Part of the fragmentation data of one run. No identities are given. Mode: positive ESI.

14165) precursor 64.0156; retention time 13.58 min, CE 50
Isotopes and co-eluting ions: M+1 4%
```text
57.5664 <91>
54.7563 <94>
54.6910 <97>
54.4597 <88>
54.2821 <89>
51.0160 <92>
49.8220 <91>
45.2201 <87>
43.9948 <94>
42.0944 <100>
```

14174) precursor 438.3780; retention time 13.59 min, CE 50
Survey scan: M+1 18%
```text
435.6744 <75>
111.5766 <85>
102.6177 <75>
94.6474 <82>
89.8509 <75>
89.7849 <100>
88.2993 <76>
83.6552 <75>
70.5068 <74>
65.5845 <89>
```

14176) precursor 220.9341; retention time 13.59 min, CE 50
```text
192.7956 <92>
135.9355 <82>
60.2198 <78>
58.2993 <79>
51.7450 <100>
50.1026 <88>
```

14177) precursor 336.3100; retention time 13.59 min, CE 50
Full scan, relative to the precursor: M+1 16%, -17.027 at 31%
```text
270.8980 <88>
257.2039 <100>
249.7588 <85>
234.8199 <95>
```

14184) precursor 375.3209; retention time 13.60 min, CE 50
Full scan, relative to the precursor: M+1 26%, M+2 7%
```text
331.6020 <100>
271.0596 <91>
149.5249 <93>
131.0166 <80>
119.6721 <92>
116.3892 <85>
94.6629 <100>
72.1922 <89>
68.7810 <79>
62.7452 <97>
```

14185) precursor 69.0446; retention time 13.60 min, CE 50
```text
69.0446 <100>
59.3188 <11>
55.9369 <11>
45.9130 <11>
```

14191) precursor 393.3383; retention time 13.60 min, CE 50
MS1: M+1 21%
```text
364.8478 <27>
322.2541 <100>
300.0461 <27>
251.1682 <32>
211.8234 <29>
112.9136 <29>
```

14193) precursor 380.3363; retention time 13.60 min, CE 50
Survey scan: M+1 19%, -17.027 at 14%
```text
242.8278 <95>
102.1839 <100>
84.1755 <98>
66.4784 <84>
```

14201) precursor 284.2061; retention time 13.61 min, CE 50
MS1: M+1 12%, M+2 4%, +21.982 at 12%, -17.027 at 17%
```text
110.6682 <97>
82.2544 <100>
66.5930 <86>
56.8761 <97>
```

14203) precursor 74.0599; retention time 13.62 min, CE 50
```text
74.0599 <7>
46.0650 <100>
```

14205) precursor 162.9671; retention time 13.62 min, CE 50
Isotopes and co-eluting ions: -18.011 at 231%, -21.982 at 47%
```text
158.5741 <88>
104.0070 <96>
94.3962 <100>
72.2808 <84>
63.3022 <97>
40.0437 <86>
```

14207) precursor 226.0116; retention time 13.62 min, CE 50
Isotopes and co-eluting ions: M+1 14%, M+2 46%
```text
116.8518 <96>
80.5361 <91>
53.5301 <89>
51.3518 <100>
```

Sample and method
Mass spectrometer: Thermo Orbitrap Exploris 240
Run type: blank
Study: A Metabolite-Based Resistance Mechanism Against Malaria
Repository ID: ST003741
